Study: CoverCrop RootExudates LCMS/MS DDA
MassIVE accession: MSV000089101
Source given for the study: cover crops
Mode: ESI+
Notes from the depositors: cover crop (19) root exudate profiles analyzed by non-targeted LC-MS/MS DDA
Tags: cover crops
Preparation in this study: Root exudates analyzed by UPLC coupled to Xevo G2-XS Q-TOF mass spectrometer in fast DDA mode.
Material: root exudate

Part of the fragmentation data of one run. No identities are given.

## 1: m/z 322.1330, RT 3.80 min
91.0540 107
124.1178 142
149.0214 142
181.0583 144
191.0504 117
211.0726 298
229.0862 999
235.1388 119
281.0600 117
304.1743 115

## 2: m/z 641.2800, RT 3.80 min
225.1319 404
234.1126 365
351.0532 365
351.0802 503
474.2592 463
481.1870 680
533.0383 592
536.7719 395
601.1387 424
624.2856 999

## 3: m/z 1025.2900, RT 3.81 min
127.0380 106
287.0524 999
287.0689 349
288.0604 244
397.1185 152
415.1355 86
433.1277 215
449.1063 350
450.1150 135
451.1372 95

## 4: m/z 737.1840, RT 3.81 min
97.0312 81
103.0386 66
109.0282 96
127.0425 320
253.0844 134
271.0805 66
287.0569 999
288.0591 228
514.2161 80
602.5423 75

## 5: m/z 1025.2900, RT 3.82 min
127.0391 133
253.0727 142
271.0851 163
287.0528 999
287.0650 357
289.0874 184
433.1281 160
701.1703 132
737.1796 154
737.2076 133

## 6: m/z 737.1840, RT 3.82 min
127.0415 173
145.0452 97
187.0642 63
187.0775 48
237.1365 44
253.0713 51
271.0810 137
287.0562 999
288.0591 156
329.0715 48

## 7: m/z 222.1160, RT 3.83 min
108.0819 144
109.0885 78
136.0752 228
137.0830 999
138.0883 108
147.0054 42
147.0145 33
162.0896 10
204.1414 26

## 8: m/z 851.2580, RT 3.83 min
455.3055 21
467.8200 22
511.1172 30
602.0758 27
807.2692 37
807.2983 37
808.2804 79
834.2037 20
847.6092 27
851.2557 999

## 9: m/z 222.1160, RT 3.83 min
94.0684 23
108.0819 163
109.0847 42
109.0915 21
136.0763 237
137.0835 999
138.0876 87
138.0994 15
147.0069 41
204.1430 15

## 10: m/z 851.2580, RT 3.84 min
366.1714 23
485.1501 21
486.2104 16
585.1400 16
665.3147 22
735.2321 18
807.2694 138
807.3145 36
808.2742 18
851.2548 999

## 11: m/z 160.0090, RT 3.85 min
77.0396 999
91.0567 118
105.0316 217
105.0399 170
115.0514 202
115.0603 136
128.0658 116
130.0685 113
131.0487 111
144.0847 116

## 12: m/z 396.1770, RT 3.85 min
227.1167 142
243.0466 200
263.0643 145
283.0604 343
283.1163 999
284.1213 133
307.1482 154
316.2520 133
323.0988 124
378.2287 140

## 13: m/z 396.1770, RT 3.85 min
149.1093 109
245.1629 91
256.0650 97
279.1281 93
283.0638 379
283.0776 115
283.1185 999
310.1677 94
349.0795 152
379.0824 92

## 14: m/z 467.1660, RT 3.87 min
179.0374 653
232.0859 469
253.2123 459
295.1085 551
326.2903 602
349.0962 653
392.1277 999
409.2337 571
424.1833 663
449.1885 985

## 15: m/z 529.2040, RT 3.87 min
104.1117 344
105.1101 393
151.0381 377
180.0313 491
234.0872 524
272.0158 401
341.1879 500
397.0520 385
414.2052 999
512.2307 628

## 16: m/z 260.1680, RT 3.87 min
85.0342 648
113.0651 445
132.0923 687
133.0605 430
134.0661 531
162.0971 414
214.1707 656
242.0420 478
243.1192 547
260.1699 999

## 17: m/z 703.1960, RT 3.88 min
109.0299 39
127.0410 999
128.0423 70
145.0501 106
177.0587 35
187.0576 36
253.0741 54
271.0815 210
271.0953 85
289.0905 36

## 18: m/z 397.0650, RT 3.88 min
157.1068 262
283.0593 988
283.0737 388
295.0643 287
309.0789 300
323.0933 999
324.0970 212
337.0676 205
349.0730 246
367.0772 281

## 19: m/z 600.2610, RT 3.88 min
180.0219 255
198.1596 279
215.1455 260
244.0320 250
258.1681 254
284.2181 270
340.2441 828
439.2255 241
446.3025 236
600.2592 999

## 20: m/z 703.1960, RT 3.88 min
127.0389 999
145.0511 164
169.0476 52
247.0906 48
271.0843 51
289.0929 72
379.0972 52
415.1323 103
538.8233 47
586.3497 54

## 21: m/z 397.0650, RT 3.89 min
261.0410 170
283.0667 999
284.0627 264
309.0830 166
323.0873 395
349.0754 243
351.1494 168
367.0771 215
379.0934 238
380.2553 191

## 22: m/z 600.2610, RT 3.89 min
184.0741 577
241.0655 939
258.1707 928
308.1059 804
340.2386 856
340.2517 999
341.2512 566
358.2606 932
420.2189 762
588.2782 622

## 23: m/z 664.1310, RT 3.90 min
199.0687 103
347.0784 140
415.0503 109
416.0819 378
417.0867 84
486.0776 66
502.0772 80
517.0904 999
536.7110 74
589.1217 339

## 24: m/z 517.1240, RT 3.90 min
156.0665 425
157.0698 31
174.1536 35
202.0721 999
203.0717 38
270.0812 48
316.0842 207
317.0918 28
391.1262 27
441.1078 26

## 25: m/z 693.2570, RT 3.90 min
301.1434 337
347.1444 216
347.1573 325
416.0643 200
416.0789 611
532.1301 200
547.1021 999
589.1114 281
685.8770 188
693.2504 312

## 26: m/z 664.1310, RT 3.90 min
347.0810 226
348.0829 76
414.0699 93
416.0790 447
486.0782 113
517.0920 999
518.0972 253
589.1135 343
590.1201 159
646.1641 74

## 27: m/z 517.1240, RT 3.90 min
134.0989 17
156.0649 413
157.0629 18
202.0721 999
203.0756 53
270.0760 21
316.0799 104
316.0927 58
397.1727 33
464.2887 20

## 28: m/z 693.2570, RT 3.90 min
342.1459 148
416.0763 278
416.0893 152
532.1361 165
547.1059 999
574.1318 211
589.1038 231
589.1287 211
605.3281 148
693.2506 211

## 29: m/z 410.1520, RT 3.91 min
108.0441 205
149.0260 222
208.1455 200
244.1571 194
244.1698 276
293.0726 217
340.1443 999
374.1573 229
392.1678 289
392.2176 399

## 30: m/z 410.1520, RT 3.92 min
126.0525 349
126.0592 270
132.0728 247
185.1023 289
208.1326 270
208.1445 266
340.1402 999
349.1347 334
374.1694 235
392.1732 621

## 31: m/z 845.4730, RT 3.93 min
499.3025 59
595.3290 49
657.3677 63
697.3551 165
714.3845 59
827.4647 101
827.4874 51
828.4624 109
829.4547 64
845.4761 999

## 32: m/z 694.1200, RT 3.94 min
415.2766 124
416.0778 304
416.0968 198
482.5845 168
532.1254 256
547.1026 999
548.1295 194
565.1262 142
571.3394 258
589.1215 169

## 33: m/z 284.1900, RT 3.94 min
81.0749 266
98.0620 184
109.0643 431
109.0686 199
125.0985 999
143.1089 284
149.0966 190
162.0626 179
249.1144 136
266.2148 232

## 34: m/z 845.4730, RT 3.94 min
499.2877 157
596.3259 142
613.3337 158
675.3889 82
827.4827 144
828.4397 119
828.4719 118
829.4534 83
842.4847 77
845.4761 999

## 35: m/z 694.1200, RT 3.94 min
298.1470 161
347.0762 212
416.0865 562
532.1259 310
547.0996 999
547.1217 536
548.0945 189
548.1172 254
589.1219 660
590.1225 165

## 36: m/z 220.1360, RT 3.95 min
107.0735 93
108.0813 139
121.0422 136
134.0956 25
139.0508 60
146.0956 139
147.1042 259
148.1044 25
162.1283 999
163.1291 59

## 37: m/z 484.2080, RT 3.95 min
104.1059 344
104.1120 242
114.0908 31
184.0743 999
185.0806 28
227.1728 51
241.1610 21
355.2282 24
466.2274 79
467.2246 24

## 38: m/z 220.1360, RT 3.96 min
107.0726 110
108.0768 41
108.0817 70
121.0408 111
132.0811 67
146.0995 163
147.1045 439
147.1134 73
162.1290 999
163.1310 99

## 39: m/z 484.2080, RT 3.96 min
104.1074 494
105.1093 18
114.0931 35
184.0733 999
185.0751 38
185.0898 19
228.1644 33
466.1764 15
466.2209 107
467.2516 14

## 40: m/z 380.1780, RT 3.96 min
129.0706 271
149.0215 235
167.0868 147
189.1044 165
211.0736 851
211.0851 308
228.1044 156
229.0897 999
230.0901 208
287.1263 606

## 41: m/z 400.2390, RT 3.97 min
149.0998 581
180.1463 540
191.1119 667
282.1766 425
300.1820 533
319.0957 567
326.0265 439
341.0551 999
386.0535 612
400.2345 540

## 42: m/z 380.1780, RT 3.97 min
98.1021 115
114.0985 84
211.0770 441
225.1041 88
228.0998 107
229.0851 999
230.0943 103
259.1277 117
287.1292 276
362.2364 136

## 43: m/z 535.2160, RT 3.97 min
84.0444 630
181.0631 630
190.1307 654
234.1373 630
277.1189 999
280.2027 678
335.2407 535
358.1406 571
389.0375 607
442.0750 892

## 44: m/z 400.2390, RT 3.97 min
133.1050 215
149.0994 317
190.1273 327
191.1082 251
208.1350 999
208.1453 284
300.1841 336
318.1993 517
341.0604 226
400.2344 449

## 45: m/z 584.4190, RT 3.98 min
104.1045 999
184.0887 653
286.1317 533
339.6801 533
471.9100 936
521.5976 544
530.2991 859
541.2823 544
566.2286 696
566.3058 925

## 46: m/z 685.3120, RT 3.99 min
296.0873 708
413.2387 518
466.6501 594
522.2279 746
557.0700 683
561.3023 607
582.7544 999
633.6846 544
667.2207 830
667.4536 619

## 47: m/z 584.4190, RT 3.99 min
114.0944 999
350.1013 550
361.2051 819
443.2232 527
452.2536 852
512.2549 639
548.3116 841
566.2888 539
566.3438 583
566.4050 539

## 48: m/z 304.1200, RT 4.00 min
108.0914 130
133.1031 67
161.0939 65
161.1284 73
177.0543 83
205.0503 999
206.0522 173
209.0729 92
227.9864 84
287.1577 116

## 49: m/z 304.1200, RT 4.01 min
105.0326 246
128.0734 151
144.0433 351
144.0514 239
161.0959 256
176.1088 191
177.0525 274
205.0498 999
206.0541 442
212.1301 223

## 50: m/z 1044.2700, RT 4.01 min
287.0527 695
287.0670 231
532.1334 214
532.6165 373
733.1339 282
734.1555 192
737.1970 248
901.1554 321
901.1882 999
902.1678 228

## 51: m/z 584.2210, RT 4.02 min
121.0736 666
184.0728 637
358.2628 999
423.0758 654
446.2094 630
480.1682 726
524.2541 726
539.1567 737
566.2660 928
568.3422 690

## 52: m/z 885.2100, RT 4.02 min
275.1077 21
471.0919 21
489.1064 35
513.0964 21
556.1605 24
557.7939 18
759.1840 87
760.1666 19
850.2506 18
885.2084 999

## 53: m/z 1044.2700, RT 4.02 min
287.0529 999
287.0684 347
288.0687 261
433.1507 275
451.1529 482
532.1172 200
533.1183 195
737.1991 430
901.1822 549
963.7258 251

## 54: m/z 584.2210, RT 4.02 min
104.1082 545
183.1265 422
184.0724 999
249.0993 441
332.1443 441
358.2573 450
385.2196 448
468.2377 571
548.3289 448
566.2801 422

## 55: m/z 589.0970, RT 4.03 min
153.0628 216
155.0814 636
199.0745 498
357.0612 999
358.0721 591
359.0856 288
414.0722 294
415.0480 178
415.0611 179
468.1783 198

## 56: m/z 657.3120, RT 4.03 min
201.1275 89
240.1387 114
241.0986 118
400.0854 124
405.1168 142
495.3220 99
564.0054 89
571.9293 110
612.1951 110
657.3070 999

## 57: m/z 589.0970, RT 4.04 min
155.0839 999
199.0654 400
199.0761 208
357.0638 971
358.0718 496
359.0731 345
370.1280 195
415.0452 209
416.0729 195
432.0918 212

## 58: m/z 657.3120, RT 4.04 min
309.1690 55
327.0972 61
339.1606 64
371.0801 60
395.2238 70
443.0914 69
444.1653 111
527.2546 69
610.4067 69
657.3121 999

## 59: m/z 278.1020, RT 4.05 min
123.0441 126
136.0820 47
146.0595 30
150.0565 424
151.0559 40
162.1284 39
165.0784 32
199.0296 141
201.0474 999
218.0858 25

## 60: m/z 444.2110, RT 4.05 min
156.1376 186
233.1028 147
322.0943 154
343.1915 222
344.1496 559
359.0757 180
383.1569 147
416.2341 176
426.2252 999
427.2383 328
